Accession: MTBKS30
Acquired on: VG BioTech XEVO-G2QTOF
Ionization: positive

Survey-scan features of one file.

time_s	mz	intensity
272	177.055	2.7e2
276	265.157	9.9e1
278	590.282	7.3e2
321	486.249	9.8e1
324	485.257	4.0e2
324	449.229	6.3e1
327	467.237	2.4e2
328	281.162	5.0e1
329	468.259	3.6e1
783	113.966	9.0e1
